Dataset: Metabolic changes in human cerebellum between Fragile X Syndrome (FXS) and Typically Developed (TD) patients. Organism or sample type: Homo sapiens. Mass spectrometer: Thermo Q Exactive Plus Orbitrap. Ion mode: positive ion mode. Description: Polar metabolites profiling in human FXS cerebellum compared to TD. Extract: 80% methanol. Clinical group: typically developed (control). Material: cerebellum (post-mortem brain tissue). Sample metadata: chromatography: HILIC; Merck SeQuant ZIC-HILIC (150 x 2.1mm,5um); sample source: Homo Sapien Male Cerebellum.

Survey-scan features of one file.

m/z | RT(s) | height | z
105.104 | 591 | 1.0e6 | 1
304.161 | 591 | 3.7e5 | 1
104.111 | 593 | 1.5e6 | -
104.112 | 593 | 8.7e5 | -
104.107 | 596 | 2.2e8 | 1
88.076 | 597 | 5.0e6 | -
74.097 | 600 | 8.1e6 | -
276.155 | 600 | 4.0e5 | 1
130.159 | 603 | 8.4e5 | -
88.076 | 609 | 4.8e6 | -
74.097 | 612 | 7.2e6 | -
74.097 | 619 | 7.4e6 | -
175.144 | 621 | 1.7e6 | 1
74.097 | 626 | 8.4e6 | -
88.076 | 626 | 5.0e6 | -
148.060 | 626 | 2.9e6 | 1
113.108 | 626 | 2.0e6 | -
366.150 | 626 | 6.5e5 | 1
130.050 | 626 | 4.8e5 | -
483.015 | 626 | 4.6e5 | 1
76.076 | 626 | 4.3e5 | -
631.170 | 628 | 9.9e5 | 1
305.098 | 629 | 1.0e7 | 1
350.155 | 629 | 8.2e6 | 1
327.080 | 629 | 2.2e6 | 1
343.054 | 629 | 1.3e6 | 1
277.103 | 629 | 4.7e5 | 1
122.081 | 632 | 4.1e6 | -
203.150 | 634 | 4.9e6 | 1
113.108 | 638 | 1.9e6 | -
156.991 | 640 | 1.4e6 | -
261.037 | 640 | 5.5e5 | -
262.092 | 641 | 3.7e5 | 1
130.159 | 651 | 7.0e5 | -
156.991 | 654 | 1.6e6 | -
113.108 | 656 | 2.1e6 | -
100.112 | 656 | 6.3e5 | -
88.076 | 657 | 4.9e6 | -
130.159 | 662 | 7.1e5 | -
74.097 | 663 | 6.8e6 | -
75.100 | 667 | 3.8e5 | -
74.097 | 672 | 8.0e6 | -
130.159 | 672 | 7.3e5 | -
88.076 | 673 | 4.9e6 | -
189.160 | 678 | 1.0e6 | 1
88.076 | 681 | 4.9e6 | -
156.991 | 684 | 1.7e6 | -
88.076 | 685 | 5.1e6 | -
130.159 | 688 | 8.2e5 | -
133.097 | 689 | 5.9e6 | 1
116.071 | 689 | 4.8e6 | 1
115.087 | 691 | 1.4e6 | 1
250.051 | 691 | 5.6e5 | 1
177.087 | 691 | 4.2e5 | 1
74.097 | 698 | 8.3e6 | -
189.135 | 698 | 4.7e5 | 1
113.108 | 700 | 1.9e6 | -
161.129 | 702 | 2.3e6 | 1
144.102 | 702 | 7.1e5 | 1
88.076 | 710 | 5.1e6 | -
122.081 | 710 | 3.2e6 | -
111.092 | 713 | 3.8e5 | -
130.159 | 716 | 8.0e5 | -
74.097 | 718 | 8.0e6 | -
88.076 | 718 | 5.1e6 | -
130.159 | 721 | 7.7e5 | -
113.108 | 727 | 1.9e6 | -
137.071 | 729 | 8.4e5 | -
75.100 | 730 | 4.0e5 | -
130.159 | 733 | 7.8e5 | -
88.076 | 734 | 5.1e6 | -
122.081 | 737 | 3.2e6 | -
255.097 | 737 | 5.1e5 | 1
123.055 | 739 | 5.8e5 | -
74.097 | 742 | 8.1e6 | -
100.112 | 742 | 6.3e5 | -
137.071 | 743 | 2.5e6 | 1
113.108 | 743 | 1.9e6 | -
130.159 | 745 | 7.7e5 | -
104.107 | 745 | 7.3e5 | -
132.077 | 745 | 4.1e5 | -
232.165 | 750 | 1.9e6 | 1
191.077 | 750 | 3.7e5 | 1
147.113 | 752 | 2.0e7 | 1
130.086 | 752 | 8.4e6 | 1
84.081 | 752 | 2.3e6 | 1
113.108 | 752 | 1.9e6 | -
358.200 | 752 | 1.5e6 | 1
250.051 | 752 | 1.5e6 | 1
148.116 | 752 | 1.3e6 | 1
191.103 | 752 | 1.2e6 | 1
246.181 | 752 | 8.0e5 | 1
234.077 | 752 | 6.3e5 | 1
169.095 | 752 | 5.9e5 | -
129.102 | 752 | 5.7e5 | 1
74.097 | 753 | 7.5e6 | -
88.076 | 760 | 5.2e6 | -
111.092 | 760 | 4.0e5 | -
175.119 | 762 | 8.7e5 | -
123.055 | 762 | 3.9e5 | -
